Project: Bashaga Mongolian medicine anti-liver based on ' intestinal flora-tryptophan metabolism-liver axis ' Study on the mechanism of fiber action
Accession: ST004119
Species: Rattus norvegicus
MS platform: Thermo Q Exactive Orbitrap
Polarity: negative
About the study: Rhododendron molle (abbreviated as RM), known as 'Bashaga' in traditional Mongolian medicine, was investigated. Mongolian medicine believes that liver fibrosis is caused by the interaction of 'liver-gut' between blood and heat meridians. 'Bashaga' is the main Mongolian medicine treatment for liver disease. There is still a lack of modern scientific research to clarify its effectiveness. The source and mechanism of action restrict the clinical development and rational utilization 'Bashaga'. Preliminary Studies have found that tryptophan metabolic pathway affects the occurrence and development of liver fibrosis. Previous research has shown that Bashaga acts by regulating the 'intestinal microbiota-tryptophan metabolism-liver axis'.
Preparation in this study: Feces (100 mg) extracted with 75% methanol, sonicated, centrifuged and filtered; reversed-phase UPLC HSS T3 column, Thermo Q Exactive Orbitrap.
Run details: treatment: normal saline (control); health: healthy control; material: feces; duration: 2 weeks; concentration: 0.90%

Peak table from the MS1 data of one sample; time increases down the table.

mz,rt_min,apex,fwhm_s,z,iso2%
549.307,3.76,1.2e5,30,-,-
387.203,3.76,1.2e5,30,-,-
519.297,3.76,1.2e5,37,-,-
379.143,3.76,1.2e5,59,-,-
509.312,3.80,4.8e5,32,1,-
443.313,3.80,4.4e5,6,-,-
344.150,3.80,4.2e5,11,-,-
351.112,3.80,3.6e5,11,-,-
430.227,3.80,3.5e5,17,-,-
456.272,3.80,3.5e5,9,-,-
437.973,3.80,2.7e5,9,-,-
407.301,3.80,2.2e5,13,-,-
475.947,3.80,2.0e5,9,-,-
367.096,3.80,1.8e5,9,-,-
429.251,3.80,1.7e5,13,-,-
484.255,3.80,1.6e5,11,-,-
545.279,3.80,1.6e5,24,-,-
569.278,3.80,1.3e5,30,-,-
445.201,3.80,1.0e5,11,-,-
417.229,3.80,9.7e4,34,-,-
365.163,3.80,9.1e4,30,-,-
485.312,3.80,7.9e4,13,-,-
381.113,3.84,5.0e5,9,-,-
353.234,3.84,4.0e5,19,1,-
363.239,3.84,3.5e5,11,-,-
309.134,3.84,2.6e5,17,-,-
368.216,3.84,2.0e5,28,-,-
329.197,3.84,1.9e5,49,-,-
369.192,3.84,1.2e5,24,-,-
430.208,3.84,8.3e4,15,-,-
295.155,3.87,5.1e5,11,-,-
427.318,3.87,5.0e5,9,-,-
607.314,3.87,4.9e5,11,1,-
440.276,3.87,4.7e5,9,-,-
377.281,3.87,4.3e5,9,-,-
255.160,3.87,4.0e5,15,-,-
379.249,3.87,3.5e5,19,-,-
267.124,3.87,3.0e5,30,-,-
413.257,3.87,2.7e5,11,-,-
183.102,3.87,2.5e5,9,-,-
505.318,3.87,2.3e5,58,-,-
480.305,3.87,2.1e5,26,-,-
238.108,3.87,2.1e5,11,-,-
847.356,3.87,1.9e5,17,-,-
503.232,3.87,1.8e5,28,-,-
521.312,3.87,1.8e5,50,-,-
407.208,3.87,1.7e5,32,-,-
397.223,3.87,1.7e5,26,-,-
539.359,3.87,1.5e5,37,-,-
419.313,3.87,1.4e5,13,-,-
393.265,3.87,1.4e5,17,-,-
436.256,3.87,1.4e5,34,-,-
316.135,3.87,1.4e5,22,-,-
209.118,3.87,1.3e5,9,-,-
467.211,3.87,1.2e5,34,-,-
478.290,3.87,1.2e5,34,-,-
407.244,3.87,1.1e5,17,-,-
352.221,3.87,9.7e4,21,-,-
443.174,3.87,9.2e4,53,-,-
877.366,3.91,4.0e5,13,1,-
411.206,3.91,3.1e5,11,-,-
239.092,3.91,2.7e5,15,-,-
940.363,3.91,2.1e5,6,-,-
309.171,3.91,1.6e5,19,-,-
464.310,3.91,1.4e5,6,-,-
236.072,3.91,1.4e5,32,-,-
423.239,3.91,8.5e4,43,-,-
245.085,3.91,7.4e4,11,-,-
455.228,3.91,7.0e4,11,-,-
303.172,3.94,1.8e5,9,-,-
311.186,3.94,1.6e5,37,-,-
404.252,3.94,9.5e4,35,-,-
134.894,3.94,7.0e4,19,-,-
433.259,3.98,5.1e5,15,1,-
399.185,3.98,3.5e5,9,-,-
213.113,3.98,3.5e5,13,-,-
347.151,3.98,3.3e5,15,-,-
393.229,3.98,3.1e5,37,1,-
374.263,3.98,1.5e5,35,-,-
325.166,3.98,1.3e5,37,-,-
580.298,3.98,9.9e4,11,-,-
587.325,3.98,8.5e4,39,-,-
494.321,3.98,8.3e4,52,-,-
491.263,4.02,5.1e5,9,-,-
611.345,4.02,4.5e5,13,1,-
466.266,4.02,3.3e5,9,-,-
496.274,4.02,2.9e5,15,1,-
449.254,4.02,2.4e5,24,-,-
831.562,4.02,2.0e5,6,-,-
525.343,4.02,1.8e5,56,1,-
465.249,4.02,1.6e5,32,-,-
401.233,4.02,1.5e5,17,-,-
421.226,4.02,1.2e5,13,-,-
483.333,4.02,1.0e5,13,-,-
451.235,4.02,8.6e4,19,-,-
425.255,4.02,8.4e4,41,-,-
114.933,4.02,5.7e4,32,-,-
535.328,4.05,4.8e5,13,1,-
299.186,4.05,4.0e5,19,1,-
435.275,4.05,3.6e5,13,1,-
467.231,4.05,1.8e5,11,-,-
481.281,4.05,1.6e5,32,-,-
307.155,4.05,1.5e5,13,-,-
329.141,4.05,9.0e4,15,-,-
552.362,4.05,7.0e4,15,-,-
517.281,4.05,4.8e4,13,-,-
293.140,4.09,4.3e5,11,-,-
567.299,4.09,2.1e5,13,1,-
473.072,4.09,2.1e5,9,-,-
414.232,4.09,1.2e5,17,-,-
492.306,4.09,1.0e5,22,-,-
524.331,4.09,9.6e4,19,-,-
403.249,4.12,4.1e5,39,-,-
225.113,4.12,3.7e5,11,-,-
425.302,4.12,3.2e5,11,-,-
477.286,4.12,2.8e5,43,-,-
473.327,4.12,2.8e5,9,-,-
361.286,4.12,2.2e5,9,-,-
555.299,4.12,2.0e5,15,-,-
501.285,4.12,1.7e5,15,-,-
569.370,4.12,9.2e4,37,-,-
181.123,4.12,8.6e4,13,-,-
573.309,4.12,5.3e4,22,-,-
599.289,4.12,5.2e4,9,-,-
553.339,4.16,4.1e5,11,1,-
395.244,4.16,2.0e5,56,-,-
514.347,4.16,2.0e5,22,-,-
553.320,4.16,1.7e5,9,-,-
371.153,4.16,1.1e5,32,-,-
379.143,4.16,1.0e5,9,-,-
492.258,4.16,9.1e4,13,-,-
281.176,4.16,6.7e4,17,-,-
453.251,4.16,6.7e4,17,-,-
497.349,4.19,2.6e5,11,1,-
316.117,4.19,1.6e5,15,-,-
609.329,4.19,1.5e5,9,-,-
349.168,4.19,9.8e4,24,-,-
283.192,4.19,8.5e4,26,-,-
449.185,4.19,7.1e4,11,-,-
431.244,4.19,6.4e4,19,-,-
419.210,4.19,5.8e4,22,-,-
347.186,4.23,4.6e5,11,-,-
355.249,4.23,3.8e5,13,1,-
801.338,4.23,3.6e5,9,-,-
491.302,4.23,2.6e5,56,-,-
551.359,4.23,2.1e5,24,-,-
605.298,4.23,1.8e5,15,-,-
193.910,4.23,1.4e5,13,-,-
447.275,4.23,1.3e5,37,-,-
463.271,4.23,1.2e5,19,-,-
176.836,4.23,1.1e5,35,-,-
407.158,4.23,1.1e5,6,-,-
374.105,4.23,8.8e4,11,-,-
490.289,4.23,5.9e4,24,-,-
259.181,4.23,5.1e4,24,-,-
485.291,4.27,3.8e5,13,-,-
183.138,4.27,3.7e5,9,-,-
201.801,4.27,3.4e5,232,-,-
461.291,4.27,3.2e5,34,1,-
519.333,4.27,2.8e5,13,1,-
377.200,4.27,2.4e5,17,-,-
493.317,4.27,2.1e5,69,-,-
465.286,4.27,2.0e5,9,-,-
377.233,4.27,1.9e5,17,-,-
159.878,4.27,1.9e5,30,-,-
445.114,4.27,1.8e5,11,-,-
193.815,4.27,1.7e5,17,-,-
357.228,4.27,1.7e5,22,-,-
569.315,4.27,1.6e5,9,-,-
335.187,4.27,1.3e5,22,-,-
473.254,4.27,1.1e5,32,-,-
333.136,4.27,9.9e4,9,-,-
523.364,4.27,8.3e4,56,-,-
158.846,4.27,7.5e4,26,-,-
496.336,4.27,7.3e4,17,-,-
439.180,4.27,6.7e4,24,-,-
196.811,4.27,6.5e4,19,-,-
370.232,4.27,4.6e4,11,-,-
371.244,4.30,4.5e5,45,1,-
224.803,4.30,3.7e5,22,-,-
134.864,4.30,3.1e5,60,-,-
135.970,4.30,3.0e5,13,-,-
415.178,4.30,2.9e5,13,-,-
443.257,4.30,2.6e5,17,-,-
226.801,4.30,2.5e5,26,-,-
517.317,4.30,2.0e5,26,-,-
136.862,4.30,2.0e5,50,-,-
581.279,4.30,1.8e5,11,-,-
596.192,4.30,1.7e5,9,-,-
570.200,4.30,1.6e5,9,-,-
331.213,4.30,9.3e4,11,-,-
506.320,4.30,8.6e4,19,-,-
530.333,4.30,8.2e4,17,-,-
441.195,4.30,7.5e4,37,-,-
473.275,4.30,6.9e4,24,-,-
491.120,4.34,5.1e5,9,-,-
126.904,4.34,4.7e5,32,-,-
477.322,4.34,2.4e5,41,-,-
343.119,4.34,2.2e5,13,-,-
505.353,4.34,1.1e5,11,-,-
373.169,4.37,4.9e5,17,1,-
501.322,4.37,4.0e5,11,-,-
489.286,4.37,2.0e5,54,-,-
239.129,4.37,1.4e5,17,-,-
417.264,4.37,1.2e5,26,-,-
615.283,4.37,1.1e5,6,-,-
550.301,4.37,1.0e5,9,-,-
539.268,4.37,9.6e4,39,-,-
433.223,4.37,5.9e4,17,-,-
503.302,4.41,4.8e5,13,1,-
565.247,4.41,4.7e5,9,-,-
403.270,4.41,3.8e5,11,-,-
419.281,4.41,2.4e5,15,-,-
459.093,4.41,2.2e5,9,-,-
487.237,4.41,1.7e5,26,-,-
457.296,4.41,1.7e5,9,-,-
507.333,4.41,1.4e5,54,-,-
277.144,4.41,1.3e5,11,-,-
542.316,4.41,8.8e4,9,-,-
525.288,4.41,8.7e4,17,-,-
571.350,4.41,4.8e4,24,-,-
557.313,4.41,4.4e4,22,-,-
463.307,4.45,4.6e5,43,1,-
459.275,4.45,3.7e5,11,-,-
279.614,4.45,2.8e5,22,2,-
547.294,4.45,1.9e5,13,-,-
453.236,4.45,1.7e5,6,-,-
509.348,4.45,1.3e5,76,-,-
537.253,4.45,7.4e4,19,-,-
571.293,4.45,5.8e4,19,-,-
111.019,4.45,5.6e4,56,-,-
321.171,4.48,4.8e5,11,-,-
167.143,4.48,4.7e5,6,-,-
473.291,4.48,3.6e5,15,1,-
354.010,4.48,2.2e5,9,-,-
369.092,4.48,2.0e5,9,-,-
589.303,4.48,2.0e5,6,-,-
861.245,4.48,1.8e5,11,-,-
313.097,4.48,1.7e5,9,-,-
488.277,4.48,1.3e5,11,-,-
449.327,4.48,1.3e5,24,-,-
389.986,4.48,1.2e5,6,-,-
459.312,4.48,9.9e4,9,-,-
348.060,4.48,8.9e4,6,-,-
631.276,4.48,7.9e4,9,-,-
359.280,4.52,5.2e5,11,1,-
503.338,4.52,3.9e5,15,1,-
339.127,4.52,3.5e5,9,-,-
379.213,4.52,3.2e5,11,-,-
301.156,4.52,2.2e5,9,-,-
279.797,4.52,2.2e5,54,-,-
399.237,4.52,2.0e5,17,-,-
685.255,4.52,1.9e5,11,-,-
356.006,4.52,1.8e5,9,-,-
394.244,4.52,1.6e5,11,-,-
385.168,4.52,1.3e5,20,-,-
565.284,4.52,7.6e4,11,-,-
583.294,4.52,6.8e4,11,-,-
345.172,4.52,6.7e4,17,-,-
375.218,4.52,6.3e4,26,-,-
299.186,4.55,4.0e5,9,-,-
325.202,4.55,3.7e5,43,1,-
490.326,4.55,3.4e5,22,-,-
539.304,4.55,1.4e5,31,-,-
355.213,4.55,1.2e5,65,-,-
393.265,4.55,1.0e5,11,-,-
559.349,4.55,8.9e4,24,-,-
543.313,4.55,7.0e4,11,-,-
524.331,4.55,6.8e4,20,-,-
281.794,4.55,5.6e4,13,-,-
287.747,4.55,5.5e4,35,-,-
417.230,4.55,5.3e4,22,-,-
397.168,4.59,1.4e5,31,-,-
535.273,4.59,1.2e5,11,-,-
369.138,4.59,9.5e4,11,-,-
855.474,4.59,8.5e4,13,-,-
427.177,4.59,6.2e4,11,-,-
515.322,4.59,4.1e4,31,-,-
485.291,4.63,5.1e5,11,1,-
912.504,4.63,1.8e5,7,-,-
415.234,4.63,1.2e5,17,-,-
361.203,4.63,9.0e4,20,-,-
280.622,4.63,5.4e4,13,-,-
341.233,4.63,4.2e4,9,-,-
374.263,4.63,3.4e4,15,-,-
131.070,4.63,2.9e4,26,-,-
279.160,4.66,1.6e5,7,-,-
478.326,4.66,8.3e4,28,-,-
339.218,4.66,7.6e4,50,-,-
523.273,4.66,6.0e4,26,-,-
253.144,4.70,4.0e5,33,1,-
351.218,4.70,3.5e5,13,1,-
333.207,4.70,3.4e5,15,-,-
323.153,4.70,3.3e5,9,-,-
795.453,4.70,3.0e5,9,1,-
271.155,4.70,1.9e5,17,-,-
241.144,4.70,1.6e5,11,-,-
337.202,4.70,1.4e5,20,-,-
727.239,4.70,1.4e5,9,-,-
299.132,4.70,1.2e5,9,-,-
611.345,4.70,9.6e4,24,1,-
249.849,4.70,9.3e4,31,-,-
221.842,4.70,7.6e4,41,-,-
433.296,4.70,6.1e4,22,-,-
499.271,4.70,5.6e4,13,-,-
127.869,4.70,4.6e4,35,-,-
467.302,4.70,4.3e4,9,-,-
210.949,4.70,4.1e4,26,-,-
569.334,4.70,3.0e4,20,-,-
498.290,4.74,3.6e5,7,1,-
285.207,4.74,2.5e5,7,-,-
331.155,4.74,1.9e5,9,-,-
429.265,4.74,9.4e4,9,-,-
812.350,4.74,8.4e4,13,-,-
125.872,4.74,6.8e4,39,-,-
381.265,4.74,6.3e4,15,-,-
305.176,4.74,5.9e4,18,-,-
251.846,4.74,5.5e4,28,-,-
229.181,4.74,4.9e4,15,-,-
211.946,4.74,4.3e4,11,-,-
134.894,4.74,4.3e4,11,-,-
303.109,4.74,4.2e4,9,-,-
215.868,4.74,3.6e4,33,-,-
222.829,4.77,2.9e5,56,-,-
471.276,4.77,2.3e5,11,-,-
263.129,4.77,8.3e4,9,-,-
207.836,4.77,6.3e4,28,-,-
401.233,4.77,5.4e4,11,-,-
427.270,4.77,4.6e4,26,-,-
231.943,4.77,3.6e4,28,-,-
229.916,4.77,3.1e4,17,-,-
517.280,4.77,2.7e4,15,-,-
291.124,4.81,4.9e5,9,-,-
224.827,4.81,3.0e5,56,-,-
551.268,4.81,2.8e5,13,1,-
209.949,4.81,2.7e5,37,-,-
471.242,4.81,2.7e5,13,1,-
501.323,4.81,2.5e5,11,-,-
225.055,4.81,2.0e5,9,-,-
449.185,4.81,1.9e5,7,-,-
396.216,4.81,1.8e5,9,-,-
306.816,4.81,1.7e5,50,-,-
385.238,4.81,1.1e5,9,-,-
485.327,4.81,1.1e5,9,-,-
431.244,4.81,5.9e4,9,-,-
145.930,4.81,5.4e4,13,-,-
439.180,4.81,5.2e4,13,-,-
514.339,4.81,5.2e4,15,-,-
244.897,4.81,5.0e4,26,-,-
565.284,4.81,4.4e4,9,-,-
165.055,4.81,4.2e4,37,-,-
529.320,4.81,4.1e4,11,-,-
180.830,4.81,3.2e4,20,-,-
217.865,4.81,2.8e4,22,-,-
526.321,4.84,3.3e5,11,-,-
406.268,4.84,3.1e5,9,-,-
497.349,4.84,2.4e5,15,1,-
327.181,4.84,2.4e5,9,-,-
193.910,4.84,2.1e5,52,-,-
569.315,4.84,1.0e5,26,-,-
247.892,4.84,1.0e5,44,-,-
227.129,4.84,7.1e4,9,-,-
543.263,4.84,6.8e4,24,-,-
385.205,4.84,6.2e4,28,-,-
541.337,4.84,5.4e4,26,-,-
337.239,4.84,5.2e4,13,-,-
631.278,4.84,4.6e4,9,-,-
114.933,4.84,3.4e4,26,-,-
267.128,4.88,3.4e5,9,-,-
381.960,4.88,1.9e5,9,-,-
383.957,4.88,1.5e5,9,-,-
376.216,4.88,7.7e4,11,-,-
469.226,4.88,6.4e4,13,-,-
557.370,4.88,5.8e4,11,-,-
197.910,4.88,5.6e4,39,-,-
524.302,4.88,5.3e4,20,-,-
492.342,4.88,4.6e4,26,-,-
448.315,4.88,4.3e4,33,-,-
403.153,4.88,4.1e4,9,-,-
134.046,4.88,3.3e4,24,-,-
484.303,4.92,4.1e5,9,1,-
188.894,4.92,2.9e5,56,-,-
387.254,4.92,2.3e5,11,-,-
225.926,4.92,1.9e5,134,-,-
483.206,4.92,1.7e5,9,-,-
357.265,4.92,1.6e5,22,-,-
433.259,4.92,1.6e5,11,-,-
177.091,4.92,1.1e5,20,-,-
479.338,4.92,1.1e5,37,-,-
619.257,4.92,8.4e4,9,-,-
303.218,4.92,6.0e4,15,-,-
177.844,4.92,5.3e4,33,-,-
144.044,4.92,4.7e4,9,-,-
209.066,4.92,2.0e4,17,-,-
389.270,4.95,2.3e5,11,1,-
435.275,4.95,2.0e5,13,1,-
591.319,4.95,1.8e5,9,-,-
219.845,4.95,1.2e5,37,-,-
541.316,4.95,1.0e5,11,-,-
321.207,4.95,9.4e4,9,-,-
